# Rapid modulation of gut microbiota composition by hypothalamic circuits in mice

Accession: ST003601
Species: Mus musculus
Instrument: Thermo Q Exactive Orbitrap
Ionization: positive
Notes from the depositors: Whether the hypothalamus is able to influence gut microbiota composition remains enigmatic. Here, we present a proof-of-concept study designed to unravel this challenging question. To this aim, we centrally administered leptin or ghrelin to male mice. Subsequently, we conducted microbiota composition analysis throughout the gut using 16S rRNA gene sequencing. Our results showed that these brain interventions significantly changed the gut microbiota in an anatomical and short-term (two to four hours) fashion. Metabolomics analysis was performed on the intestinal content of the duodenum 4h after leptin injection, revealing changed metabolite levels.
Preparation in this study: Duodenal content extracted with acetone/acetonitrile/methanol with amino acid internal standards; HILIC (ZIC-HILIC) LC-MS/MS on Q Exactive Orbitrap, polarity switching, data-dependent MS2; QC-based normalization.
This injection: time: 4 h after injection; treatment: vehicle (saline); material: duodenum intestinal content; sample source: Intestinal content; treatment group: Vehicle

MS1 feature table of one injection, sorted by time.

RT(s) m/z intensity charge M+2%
1476 77.043 5.4e4 - -
1479 120.081 1.1e6 1 -
1479 74.060 8.9e5 - -
1479 79.990 5.5e5 - -
1479 156.072 5.4e5 - -
1479 176.114 4.7e5 - -
1479 106.050 4.0e5 - -
1479 132.066 3.0e5 - -
1479 125.076 2.6e5 - -
1479 161.092 2.4e5 - -
1479 147.113 2.4e5 - -
1479 60.045 2.2e5 - -
1479 177.102 2.2e5 - -
1479 189.123 2.1e5 - -
1479 148.060 1.8e5 - -
1479 133.032 1.7e5 - -
1479 83.040 1.6e5 - -
1479 152.054 1.1e5 - -
1479 162.076 9.5e4 - -
1479 110.027 8.3e4 - -
1479 129.105 6.6e4 - -
1479 160.097 6.3e4 - -
1479 213.123 4.6e4 - -
1479 192.077 3.8e4 - -
1479 180.087 3.7e4 - -
1479 186.076 3.6e4 - -
1479 164.092 3.5e4 - -
1479 179.118 3.4e4 - -
1483 144.982 1.2e6 - -
1483 83.058 4.2e5 - -
1483 114.062 2.5e5 - -
1483 203.139 1.9e5 - -
1483 76.076 1.7e5 - -
1483 225.207 9.9e4 - -
1483 114.033 9.0e4 - -
1483 348.311 5.8e4 - -
1486 121.065 2.1e5 - -
1486 217.155 6.5e4 - -
1486 210.112 6.5e4 - -
1499 150.058 9.5e5 - -
1499 83.057 1.5e5 - -
1499 267.963 3.5e4 - -
1505 114.062 2.3e5 - -
1505 114.100 7.2e4 - -
1508 114.063 2.3e5 - -
1508 195.994 4.4e4 - -
1512 231.170 4.8e4 - -
1512 138.043 3.4e4 - -
1515 104.071 1.3e6 1 -
1515 76.039 8.9e5 1 -
1515 136.062 7.8e5 - -
1515 74.060 6.6e5 - -
1515 62.060 5.3e5 - -
1515 72.081 4.0e5 - -
1515 215.139 7.5e4 - -
1515 192.102 4.1e4 - -
1515 111.044 3.7e4 - -
1515 400.295 3.6e4 - -
1528 114.035 6.0e4 - -
1531 226.936 5.8e4 - -
1531 90.088 4.3e4 - -
1531 380.327 3.7e4 - -
1531 373.314 3.7e4 - -
1544 123.055 7.4e5 - -
1544 224.012 1.6e5 - -
1547 83.080 1.7e5 - -
1547 257.934 4.0e4 - -
1547 274.866 3.4e4 - -
1547 134.045 3.4e4 - -
1553 123.055 7.8e5 - -
1553 76.039 6.7e5 - -
1553 74.060 5.2e5 - -
1553 142.939 3.6e4 - -
1556 192.945 3.9e5 - -
1556 277.922 1.0e5 - -
1556 180.990 8.4e4 - -
1556 167.923 5.8e4 - -
1556 218.981 4.5e4 - -
1563 201.991 8.3e4 - -
1566 182.985 1.2e6 1 -
1566 114.062 1.9e5 - -
1566 521.512 1.1e5 - -
1566 250.903 7.7e4 - -
1566 84.066 6.0e4 - -
1566 191.962 3.8e4 - -
1566 227.926 3.6e4 - -
1566 223.884 3.4e4 - -
1569 62.060 3.6e5 - -
1569 293.896 7.5e4 - -
1569 240.944 5.6e4 - -
1569 388.305 4.2e4 - -
1572 76.039 1.1e6 - -
1576 141.958 7.7e4 - -
1576 83.073 3.8e4 - -
1579 83.081 2.0e5 - -
1582 114.100 5.8e4 - -
1585 79.990 5.3e5 - -
1585 199.975 2.3e5 - -
1585 82.053 7.9e4 - -
1585 206.055 6.1e4 - -
